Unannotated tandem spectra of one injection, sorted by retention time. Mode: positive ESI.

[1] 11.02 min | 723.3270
# m/z | norm. int.
172.123 | 1
188.107 | 2
229.046 | 1
283.261 | 2
290.175 | 2
305.046 | 4
307.313 | 2
320.139 | 1
331.170 | 1
331.190 | 2
343.225 | 2
377.326 | 3
389.715 | 1
413.202 | 1
446.251 | 2
557.825 | 2
582.283 | 2
591.350 | 1
593.382 | 2
612.829 | 2
656.392 | 2
665.171 | 2
677.409 | 2
679.760 | 2
683.276 | 2
689.392 | 2
702.426 | 1
723.334 | 100

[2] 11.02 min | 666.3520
# m/z | norm. int.
102.071 | 75
209.127 | 46
283.215 | 100
334.211 | 41
377.257 | 70
534.283 | 41
543.209 | 44
546.972 | 70
563.450 | 47
570.475 | 42
640.673 | 44

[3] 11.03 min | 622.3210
# m/z | norm. int.
114.083 | 57
159.024 | 61
186.106 | 30
206.202 | 39
244.206 | 52
291.162 | 48
312.192 | 30
340.166 | 30
362.831 | 31
369.085 | 40
378.181 | 42
380.238 | 31
383.955 | 46
385.189 | 45
399.212 | 39
417.671 | 51
445.009 | 30
452.004 | 43
478.496 | 36
498.167 | 31
510.752 | 31
524.503 | 39
524.945 | 30
545.335 | 39
547.083 | 30
577.131 | 33
599.883 | 100
605.240 | 54

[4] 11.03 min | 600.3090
# m/z | norm. int.
87.053 | 19
101.059 | 14
126.093 | 12
133.091 | 34
167.073 | 10
190.087 | 9
201.122 | 9
251.978 | 9
266.006 | 9
271.156 | 10
280.024 | 10
305.121 | 14
321.240 | 10
327.206 | 8
375.217 | 19
388.721 | 8
401.144 | 10
443.135 | 12
465.346 | 9
478.177 | 100
478.201 | 43
478.884 | 10
498.729 | 9
501.095 | 9
559.132 | 8
560.122 | 19
577.856 | 17
578.362 | 13

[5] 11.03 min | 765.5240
# m/z | norm. int.
133.093 | 4
139.926 | 4
173.083 | 2
188.105 | 2
309.276 | 4
353.191 | 3
398.211 | 3
401.159 | 3
402.005 | 3
403.893 | 3
413.229 | 2
425.230 | 4
437.829 | 2
487.506 | 5
528.126 | 2
530.460 | 2
585.379 | 4
663.107 | 2
680.065 | 4
684.925 | 3
707.359 | 7
707.388 | 4
707.514 | 2
708.372 | 5
732.398 | 3
748.357 | 6
748.442 | 8
765.529 | 100

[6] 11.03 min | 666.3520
# m/z | norm. int.
133.090 | 100
382.227 | 58
385.175 | 72
407.817 | 74
452.728 | 68
541.947 | 58
571.289 | 58
610.272 | 74
651.411 | 66

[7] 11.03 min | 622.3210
# m/z | norm. int.
89.064 | 67
150.099 | 60
217.047 | 84
243.106 | 100
374.107 | 67
452.210 | 67
454.174 | 67
478.796 | 78
538.193 | 58
577.384 | 73
579.225 | 60
587.361 | 78
599.384 | 58

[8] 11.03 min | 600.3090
# m/z | norm. int.
89.065 | 25
133.093 | 26
159.110 | 21
171.097 | 23
177.112 | 30
271.158 | 34
277.173 | 23
280.015 | 53
280.947 | 24
291.134 | 38
307.275 | 28
334.316 | 22
363.209 | 27
385.169 | 34
403.241 | 21
416.320 | 22
443.156 | 21
477.744 | 34
478.176 | 100
478.188 | 62
485.325 | 22
516.114 | 30
526.749 | 28
541.357 | 58
555.320 | 34
568.344 | 26
579.943 | 22
589.096 | 39

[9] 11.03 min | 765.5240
# m/z | norm. int.
112.047 | 3
126.865 | 2
127.074 | 2
265.166 | 2
399.195 | 2
407.280 | 2
429.286 | 2
450.016 | 2
453.125 | 2
470.145 | 2
553.307 | 2
558.798 | 2
584.307 | 2
604.603 | 2
627.033 | 2
643.891 | 3
670.178 | 3
686.003 | 3
699.414 | 2
707.375 | 4
708.367 | 2
717.664 | 4
720.331 | 2
728.447 | 3
731.471 | 7
732.391 | 5
733.419 | 3
765.532 | 100

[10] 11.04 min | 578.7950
# m/z | norm. int.
123.045 | 100
133.090 | 80
212.046 | 33
228.195 | 37
231.167 | 85
247.063 | 42
263.096 | 63
277.062 | 35
295.182 | 37
301.078 | 33
385.181 | 68
386.186 | 73
390.155 | 48
442.260 | 57
445.215 | 42
445.297 | 62
453.157 | 33
459.244 | 37
464.259 | 37
464.321 | 45
465.202 | 40
475.251 | 37
512.009 | 40
523.282 | 60
537.292 | 43
538.408 | 43
548.083 | 48
562.335 | 43

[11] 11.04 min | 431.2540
# m/z | norm. int.
92.061 | 69
100.106 | 62
119.088 | 100
126.107 | 41
147.087 | 31
149.091 | 30
167.123 | 31
171.012 | 31
186.972 | 42
187.104 | 44
210.048 | 28
227.034 | 33
235.059 | 28
258.886 | 28
260.242 | 31
282.969 | 34
290.215 | 61
301.295 | 31
303.119 | 41
343.209 | 28
350.009 | 28
379.885 | 33
391.177 | 33
391.197 | 31
431.255 | 71

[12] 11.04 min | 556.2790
# m/z | norm. int.
87.042 | 33
105.072 | 29
147.116 | 38
150.997 | 37
173.102 | 41
183.097 | 28
191.071 | 36
195.971 | 53
205.200 | 32
210.188 | 31
218.122 | 29
281.117 | 47
339.185 | 100
369.225 | 32
369.365 | 97
371.178 | 49
385.172 | 60
385.187 | 45
428.925 | 51
441.170 | 36
444.213 | 37
453.799 | 47
470.355 | 58
477.211 | 31
486.561 | 38
515.305 | 38
516.352 | 72
538.352 | 31

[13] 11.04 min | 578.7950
# m/z | norm. int.
105.074 | 71
113.058 | 47
116.089 | 86
127.146 | 43
146.108 | 61
175.130 | 51
217.113 | 47
228.104 | 43
289.209 | 49
301.070 | 88
303.163 | 55
335.909 | 43
355.163 | 49
378.118 | 57
380.154 | 51
406.208 | 53
411.225 | 63
457.097 | 67
458.974 | 65
478.820 | 67
495.188 | 63
505.345 | 78
506.344 | 55
539.231 | 100
544.297 | 53
555.333 | 53
568.267 | 47
571.014 | 55

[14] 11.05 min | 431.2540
# m/z | norm. int.
111.124 | 47
113.057 | 40
139.019 | 40
149.021 | 69
164.069 | 53
207.069 | 100
227.096 | 82
237.106 | 67
263.249 | 42
289.052 | 56
293.222 | 49
303.228 | 44
326.114 | 60
337.327 | 49
345.092 | 71
346.222 | 47
399.264 | 98
431.250 | 80

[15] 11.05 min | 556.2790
# m/z | norm. int.
99.041 | 42
117.093 | 57
133.080 | 47
175.138 | 49
186.151 | 43
227.055 | 47
227.131 | 40
239.158 | 51
259.087 | 42
265.104 | 40
282.191 | 38
295.277 | 38
325.238 | 47
327.203 | 47
365.212 | 53
368.973 | 72
413.076 | 47
413.201 | 89
424.240 | 40
434.195 | 42
434.276 | 87
444.221 | 87
445.356 | 47
467.726 | 42
486.769 | 58
516.269 | 40
516.305 | 92
534.687 | 100

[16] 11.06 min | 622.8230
# m/z | norm. int.
133.089 | 86
163.113 | 100
181.161 | 81
215.131 | 65
335.216 | 68
337.789 | 81
437.128 | 68
479.242 | 81
481.295 | 92
563.878 | 65
568.307 | 78
573.545 | 65
578.278 | 76
595.337 | 65
618.910 | 68

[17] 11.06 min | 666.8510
# m/z | norm. int.
120.047 | 50
121.103 | 43
147.101 | 43
175.135 | 38
266.890 | 50
286.154 | 34
309.042 | 50
345.226 | 39
357.313 | 41
371.231 | 57
385.188 | 100
386.185 | 54
436.879 | 34
445.016 | 38
455.105 | 86
481.264 | 57
482.198 | 77
512.961 | 48
517.377 | 66
547.638 | 36
562.107 | 50
579.846 | 36
583.366 | 52
605.346 | 50
622.369 | 38
631.403 | 80
649.608 | 59
654.709 | 43

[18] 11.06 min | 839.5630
# m/z | norm. int.
133.083 | 2
210.114 | 2
242.113 | 2
243.168 | 2
283.274 | 4
298.182 | 2
308.230 | 2
319.277 | 5
402.262 | 2
405.193 | 2
421.108 | 2
492.570 | 2
521.092 | 2
531.996 | 2
543.338 | 2
584.138 | 2
599.384 | 2
637.333 | 2
640.829 | 3
667.376 | 2
695.404 | 3
702.297 | 2
755.203 | 6
757.336 | 3
759.353 | 3
765.458 | 2
775.041 | 2
839.572 | 100

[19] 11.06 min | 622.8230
# m/z | norm. int.
147.117 | 26
191.135 | 24
200.098 | 24
283.259 | 31
307.167 | 28
309.161 | 28
316.118 | 55
320.173 | 33
329.091 | 27
338.945 | 30
361.185 | 33
381.316 | 38
385.185 | 47
434.129 | 26
442.273 | 24
451.281 | 29
457.969 | 25
461.188 | 27
470.571 | 25
480.319 | 27
508.922 | 36
563.506 | 26
567.999 | 24
577.505 | 100
587.507 | 95
599.858 | 27
600.293 | 31
605.010 | 29

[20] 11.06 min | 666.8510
# m/z | norm. int.
101.104 | 18
184.141 | 17
239.132 | 27
286.114 | 26
308.862 | 21
337.157 | 28
353.182 | 19
385.171 | 17
387.222 | 17
406.081 | 23
425.423 | 19
435.222 | 18
448.727 | 20
484.844 | 19
535.265 | 25
540.485 | 20
566.293 | 38
569.795 | 22
574.936 | 20
580.283 | 20
597.142 | 22
609.344 | 100
621.072 | 18
627.372 | 18
634.296 | 18
635.899 | 27
648.284 | 48
654.159 | 17

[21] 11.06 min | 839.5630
# m/z | norm. int.
209.126 | 3
238.154 | 3
285.232 | 4
309.282 | 3
424.946 | 6
425.048 | 3
601.235 | 3
606.343 | 4
607.406 | 3
615.398 | 6
638.151 | 3
650.377 | 3
666.842 | 3
687.317 | 3
693.344 | 5
711.440 | 4
711.497 | 5
714.382 | 3
758.047 | 3
758.838 | 6
759.319 | 15
759.341 | 4
764.327 | 8
774.349 | 3
776.065 | 4
821.069 | 3
837.717 | 4
839.571 | 100

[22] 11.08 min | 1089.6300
# m/z | norm. int.
255.992 | 51
272.316 | 51
479.249 | 41
531.265 | 47
584.264 | 39
608.265 | 41
697.800 | 39
717.049 | 37
730.955 | 41
817.209 | 41
831.770 | 41
841.760 | 65
855.371 | 47
877.314 | 57
884.034 | 45
891.718 | 37
912.346 | 61
922.284 | 37
923.460 | 100
1005.243 | 41
1060.073 | 41
1073.033 | 41

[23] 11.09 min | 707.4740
# m/z | norm. int.
103.052 | 37
144.064 | 38
144.076 | 37
166.092 | 55
179.123 | 33
185.142 | 52
198.986 | 35
226.762 | 67
240.156 | 37
252.203 | 37
338.679 | 42
387.189 | 33
390.166 | 33
398.245 | 35
437.390 | 100
473.179 | 38
555.778 | 35
578.151 | 35
585.362 | 70
588.723 | 37
622.410 | 42
635.395 | 38
643.080 | 33

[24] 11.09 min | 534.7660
# m/z | norm. int.
105.072 | 22
108.043 | 21
137.064 | 49
200.110 | 23
211.123 | 100
245.124 | 49
257.131 | 22
275.093 | 27
302.212 | 27
322.817 | 32
335.211 | 21
336.666 | 21
340.177 | 28
347.077 | 32
349.262 | 30
352.831 | 29
362.227 | 22
383.209 | 29
387.302 | 21
411.152 | 23
429.745 | 40
463.023 | 25
477.430 | 21
484.280 | 45
495.747 | 27
500.292 | 21
504.311 | 30
513.300 | 50

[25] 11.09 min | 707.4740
# m/z | norm. int.
105.068 | 25
108.090 | 27
135.108 | 28
188.101 | 51
189.086 | 27
209.136 | 49
210.132 | 36
235.149 | 27
243.132 | 25
254.144 | 77
284.279 | 100
333.146 | 24
344.194 | 42
391.194 | 29
413.225 | 35
422.126 | 48
495.281 | 26
555.204 | 28
558.781 | 28
585.954 | 24
616.416 | 59
625.922 | 26
659.805 | 32
662.301 | 25
663.303 | 45
679.397 | 45

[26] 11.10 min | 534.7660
# m/z | norm. int.
83.050 | 38
107.047 | 45
115.054 | 36
137.135 | 38
140.111 | 79
154.131 | 42
214.076 | 38
250.167 | 51
257.140 | 70
269.154 | 43
273.218 | 40
277.107 | 45
305.145 | 38
332.177 | 36
339.062 | 51
408.799 | 43
411.816 | 40
413.155 | 55
421.221 | 38
430.225 | 40
431.169 | 59
438.273 | 68
454.145 | 45
464.468 | 49
487.338 | 47
489.288 | 38
504.312 | 100
507.142 | 66

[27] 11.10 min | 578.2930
# m/z | norm. int.
80.061 | 56
133.096 | 31
165.088 | 30
166.059 | 31
193.128 | 83
211.114 | 39
217.045 | 39
224.267 | 59
231.168 | 31
281.119 | 100
301.089 | 38
303.239 | 36
337.177 | 66
351.127 | 38
353.178 | 31
366.254 | 56
375.209 | 38
380.243 | 55
381.352 | 31
411.223 | 31
436.380 | 33
442.992 | 38
455.848 | 31
468.330 | 45
551.321 | 30
560.371 | 47
561.299 | 31

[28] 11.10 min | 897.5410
# m/z | norm. int.
245.149 | 1
273.117 | 1
301.135 | 1
371.232 | 1
459.276 | 1
470.270 | 1
553.647 | 1
583.306 | 2
629.616 | 1
638.714 | 2
657.822 | 1
658.835 | 2
667.347 | 2
732.426 | 2
739.358 | 1
739.428 | 1
753.430 | 1
780.371 | 3
784.106 | 1
788.469 | 1
798.394 | 1
805.362 | 1
825.417 | 3
857.378 | 1
863.926 | 1
864.613 | 1
879.268 | 1
897.532 | 100

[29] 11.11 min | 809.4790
# m/z | norm. int.
309.281 | 2
309.291 | 1
313.172 | 1
390.283 | 1
404.074 | 1
415.262 | 1
425.271 | 1
540.264 | 1
550.260 | 3
555.905 | 2
558.956 | 1
609.257 | 1
618.336 | 1
636.073 | 1
692.460 | 1
709.105 | 2
727.046 | 1
751.406 | 2
752.397 | 3
764.238 | 1
775.481 | 1
776.407 | 1
778.968 | 1
796.270 | 1
797.337 | 1
798.050 | 3
799.553 | 2
809.486 | 100

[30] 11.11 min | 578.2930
# m/z | norm. int.
213.153 | 24
247.051 | 25
278.123 | 25
281.205 | 30
284.878 | 46
287.202 | 23
298.352 | 25
363.251 | 44
371.177 | 23
375.258 | 23
385.171 | 21
411.827 | 49
423.744 | 28
453.198 | 23
455.220 | 100
455.256 | 50
481.393 | 23
489.386 | 43
496.760 | 22
497.117 | 37
499.271 | 27
505.311 | 22
518.521 | 30
529.299 | 30
537.402 | 22
547.426 | 21
561.119 | 21
561.249 | 24

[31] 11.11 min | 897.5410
# m/z | norm. int.
307.896 | 1
405.215 | 1
415.243 | 1
424.166 | 1
468.951 | 1
523.730 | 1
530.113 | 1
535.308 | 1
538.828 | 1
547.685 | 1
558.248 | 1
565.224 | 1
565.279 | 1
608.014 | 3
674.929 | 1
721.308 | 1
724.203 | 1
733.399 | 2
738.105 | 3
738.490 | 1
745.402 | 2
747.380 | 1
757.444 | 1
825.326 | 1
854.516 | 1
857.160 | 1
892.270 | 1
897.542 | 100

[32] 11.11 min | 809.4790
# m/z | norm. int.
308.118 | 1
309.283 | 2
309.293 | 1
335.297 | 1
421.796 | 1
445.712 | 1
508.782 | 1
528.114 | 2
532.342 | 1
534.778 | 1
598.108 | 1
621.356 | 1
653.355 | 1
673.086 | 1
704.780 | 1
709.403 | 1
718.767 | 1
722.136 | 1
725.113 | 1
727.434 | 1
749.370 | 1
752.406 | 1
764.100 | 1
776.442 | 1
779.308 | 1
792.292 | 1
797.383 | 1
809.487 | 100

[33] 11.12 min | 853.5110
# m/z | norm. int.
271.271 | 2
337.191 | 1
402.152 | 1
480.191 | 1
484.240 | 1
527.443 | 1
543.074 | 1
551.063 | 1
573.833 | 1
605.013 | 1
606.342 | 1
612.337 | 1
629.075 | 1
676.301 | 1
694.077 | 1
699.939 | 1
729.774 | 1
746.352 | 1
762.387 | 1
763.002 | 1
805.465 | 1
806.866 | 1
811.499 | 1
813.212 | 1
817.504 | 1
831.994 | 1
851.476 | 1
853.509 | 100

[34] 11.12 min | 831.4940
# m/z | norm. int.
65.018 | 1
101.099 | 1
121.108 | 1
309.281 | 1
310.290 | 1
355.073 | 1
394.944 | 1
407.988 | 1
467.291 | 1
475.004 | 1
488.212 | 1
494.329 | 1
500.258 | 1
546.281 | 1
560.299 | 2
592.383 | 1
634.722 | 1
641.326 | 3
687.550 | 1
714.038 | 1
730.008 | 1
732.403 | 1
744.802 | 1
747.368 | 2
755.501 | 1
759.152 | 4
786.453 | 1
831.494 | 100

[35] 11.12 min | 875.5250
# m/z | norm. int.
133.083 | 1
133.091 | 1
149.021 | 1
209.081 | 1
233.177 | 1
309.282 | 1
588.475 | 1
606.177 | 1
611.548 | 1
620.684 | 1
626.824 | 1
657.350 | 1
669.294 | 1
694.436 | 1
697.511 | 1
709.422 | 1
710.666 | 1
792.362 | 1
832.585 | 1
835.244 | 1
835.910 | 1
837.810 | 1
840.396 | 1
844.553 | 1
848.804 | 1
857.940 | 1
861.910 | 1
875.525 | 100

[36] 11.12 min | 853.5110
# m/z | norm. int.
179.122 | 1
221.140 | 1
251.174 | 1
283.174 | 1
446.715 | 1
458.135 | 1
509.770 | 1
517.033 | 1
528.735 | 1
547.324 | 1
575.197 | 1
591.347 | 1
608.937 | 1
611.286 | 1
614.498 | 1
633.503 | 1
666.856 | 1
691.998 | 1
723.733 | 1
731.950 | 1
740.644 | 1
741.907 | 1
769.980 | 1
795.201 | 1
796.436 | 1
810.095 | 1
811.012 | 1
853.513 | 100

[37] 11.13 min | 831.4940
# m/z | norm. int.
175.129 | 1
177.116 | 1
309.279 | 1
310.284 | 1
385.181 | 1
443.211 | 1
483.378 | 1
515.249 | 1
584.861 | 1
636.509 | 1
661.332 | 1
663.296 | 1
663.382 | 1
676.291 | 1
679.190 | 1
679.741 | 1
719.706 | 1
732.373 | 1
734.437 | 1
738.342 | 1
744.283 | 1
747.269 | 1
759.268 | 1
789.501 | 1
796.202 | 1
797.472 | 1
813.368 | 1
831.497 | 100

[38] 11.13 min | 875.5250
# m/z | norm. int.
89.057 | 1
309.285 | 2
339.279 | 1
385.198 | 1
472.954 | 1
485.289 | 1
499.307 | 1
581.818 | 1
595.650 | 1
597.372 | 1
627.970 | 1
638.823 | 1
667.460 | 1
682.430 | 1
694.193 | 1
708.629 | 1
708.744 | 2
722.713 | 1
765.467 | 1
774.981 | 1
785.432 | 2
809.988 | 1
816.301 | 1
816.874 | 1
834.251 | 2
859.599 | 1
866.946 | 1
875.523 | 100

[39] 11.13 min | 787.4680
# m/z | norm. int.
133.083 | 1
151.104 | 1
237.117 | 1
300.954 | 1
308.876 | 1
367.154 | 1
418.289 | 1
425.261 | 1
504.599 | 1
522.299 | 1
533.675 | 1
536.089 | 1
606.015 | 1
613.354 | 1
649.458 | 1
657.186 | 2
667.015 | 3
678.775 | 1
688.012 | 2
713.311 | 1
744.091 | 2
747.362 | 3
747.385 | 1
748.362 | 2
757.058 | 1
765.488 | 1
768.101 | 1
787.471 | 100

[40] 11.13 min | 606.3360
# m/z | norm. int.
133.089 | 44
173.116 | 61
188.236 | 41
219.138 | 44
252.973 | 39
285.237 | 90
295.170 | 43
335.974 | 39
385.181 | 100
410.655 | 44
425.260 | 43
425.980 | 41
432.223 | 46
454.139 | 49
459.322 | 51
463.145 | 39
525.103 | 56
549.335 | 41
553.375 | 43
559.899 | 56
565.336 | 49
569.379 | 56
578.359 | 38
584.341 | 39

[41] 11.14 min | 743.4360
# m/z | norm. int.
87.088 | 1
89.062 | 2
118.085 | 1
145.124 | 1
165.091 | 2
177.125 | 2
215.139 | 2
230.152 | 1
310.301 | 1
348.173 | 1
364.178 | 1
390.771 | 2
484.321 | 3
491.302 | 1
578.316 | 2
607.257 | 1
611.644 | 2
659.456 | 2
695.451 | 1
702.413 | 2
719.771 | 1
721.753 | 2
723.742 | 2
723.765 | 1
724.084 | 2
725.449 | 2
726.534 | 1
743.446 | 100

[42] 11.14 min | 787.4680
# m/z | norm. int.
131.080 | 1
133.086 | 4
195.116 | 1
267.184 | 1
309.273 | 1
353.218 | 1
358.325 | 1
426.145 | 1
463.253 | 1
471.021 | 1
482.150 | 1
491.176 | 1
497.230 | 1
498.440 | 1
553.046 | 1
595.339 | 1
635.699 | 1
650.705 | 1
677.721 | 1
715.001 | 1
721.426 | 1
723.278 | 1
747.364 | 6
747.399 | 2
750.727 | 1
770.029 | 1
782.451 | 1
787.474 | 100

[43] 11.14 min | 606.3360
# m/z | norm. int.
105.065 | 12
233.147 | 13
372.078 | 11
381.271 | 11
385.188 | 44
402.152 | 15
476.340 | 9
488.234 | 9
533.358 | 20
535.061 | 19
563.277 | 11
565.362 | 12
572.721 | 33
588.451 | 11
601.256 | 11
606.335 | 100

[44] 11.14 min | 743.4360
# m/z | norm. int.
89.061 | 2
131.109 | 2
175.136 | 2
186.121 | 2
233.087 | 2
265.109 | 2
265.170 | 6
281.238 | 2
285.164 | 2
296.776 | 2
309.280 | 8
309.288 | 3
343.124 | 2
375.198 | 3
382.246 | 2
401.151 | 4
412.902 | 2
461.231 | 2
511.145 | 2
621.184 | 3
625.810 | 2
635.231 | 4
656.976 | 3
702.396 | 3
710.317 | 3
723.764 | 3
726.921 | 2
743.435 | 100

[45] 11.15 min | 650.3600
# m/z | norm. int.
231.100 | 18
247.253 | 27
254.154 | 18
269.167 | 47
279.232 | 54
338.184 | 25
369.211 | 22
377.799 | 24
386.900 | 18
454.164 | 21
479.125 | 17
509.283 | 22
509.407 | 18
528.057 | 17
591.323 | 21
606.007 | 17
609.257 | 19
612.892 | 19
621.730 | 68
622.031 | 100
623.964 | 23
638.403 | 18
640.414 | 23

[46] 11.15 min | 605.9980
# m/z | norm. int.
101.069 | 45
102.062 | 45
105.066 | 77
105.075 | 70
172.070 | 51
189.024 | 100
207.054 | 70
239.157 | 79
277.219 | 47
350.157 | 60
439.061 | 53
480.206 | 49
484.110 | 81
524.696 | 47
533.340 | 47
537.051 | 55
544.947 | 62
569.348 | 51
576.819 | 55
577.649 | 49
583.328 | 55

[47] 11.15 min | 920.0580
# m/z | norm. int.
121.106 | 1
219.129 | 1
351.234 | 1
385.163 | 1
455.352 | 1
463.234 | 1
558.353 | 1
666.483 | 1
694.073 | 1
700.424 | 1
708.298 | 1
731.470 | 1
761.552 | 1
766.478 | 1
780.468 | 1
783.556 | 1
797.372 | 1
799.336 | 1
799.420 | 1
800.074 | 1
811.511 | 1
823.067 | 1
824.892 | 1
830.522 | 1
838.463 | 1
879.316 | 1
882.000 | 1
920.053 | 100

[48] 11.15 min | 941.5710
# m/z | norm. int.
138.025 | 1
283.215 | 1
293.217 | 1
309.273 | 1
402.163 | 1
426.310 | 1
467.310 | 1
579.324 | 1
595.323 | 1
597.405 | 1
602.297 | 1
613.346 | 1
699.438 | 1
699.580 | 1
710.641 | 1
727.740 | 1
733.806 | 1
774.873 | 1
787.989 | 4
801.943 | 1
804.396 | 1
903.328 | 1
920.042 | 1
924.446 | 2
925.213 | 1
929.112 | 1
933.590 | 1
941.560 | 100

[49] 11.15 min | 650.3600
# m/z | norm. int.
209.137 | 6
272.064 | 6
385.186 | 6
424.179 | 4
468.326 | 5
476.936 | 4
480.155 | 11
514.275 | 4
551.846 | 4
551.973 | 9
555.708 | 4
559.834 | 12
567.335 | 4
611.935 | 4
619.477 | 4
622.714 | 8
632.362 | 4
632.522 | 4
633.357 | 4
637.132 | 6
638.676 | 4
650.359 | 100

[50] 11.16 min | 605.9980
# m/z | norm. int.
119.089 | 40
175.081 | 55
187.145 | 44
221.180 | 38
232.129 | 62
240.091 | 40
284.126 | 100
309.276 | 51
414.303 | 49
420.229 | 42
448.227 | 44
481.256 | 45
544.422 | 96
547.100 | 40
565.266 | 42
578.323 | 60
583.361 | 40
597.755 | 89

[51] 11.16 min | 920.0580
# m/z | norm. int.
133.094 | 2
310.285 | 1
428.696 | 1
443.130 | 1
461.103 | 1
469.824 | 1
503.388 | 1
524.615 | 1
614.153 | 1
643.684 | 1
650.039 | 1
686.389 | 1
694.724 | 1
701.929 | 1
727.471 | 1
744.383 | 1
747.366 | 1
749.369 | 2
778.378 | 1
827.733 | 1
836.653 | 1
840.880 | 1
846.454 | 1
853.504 | 1
875.365 | 1
878.924 | 2
918.346 | 1
920.048 | 100

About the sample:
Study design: Root exudates of about 19 cover crop species were profiled by untapped LC-MS/MS in data-dependent acquisition mode. Each species has about three replicates, alongside pooled QC and blank samples. The design supports comparing exudate profiles between species.
Preparation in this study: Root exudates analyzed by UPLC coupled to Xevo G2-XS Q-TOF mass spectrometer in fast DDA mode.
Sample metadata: run type: pooled QC
Project: CoverCrop RootExudates LCMS/MS DDA
Tags: cover crops
MassIVE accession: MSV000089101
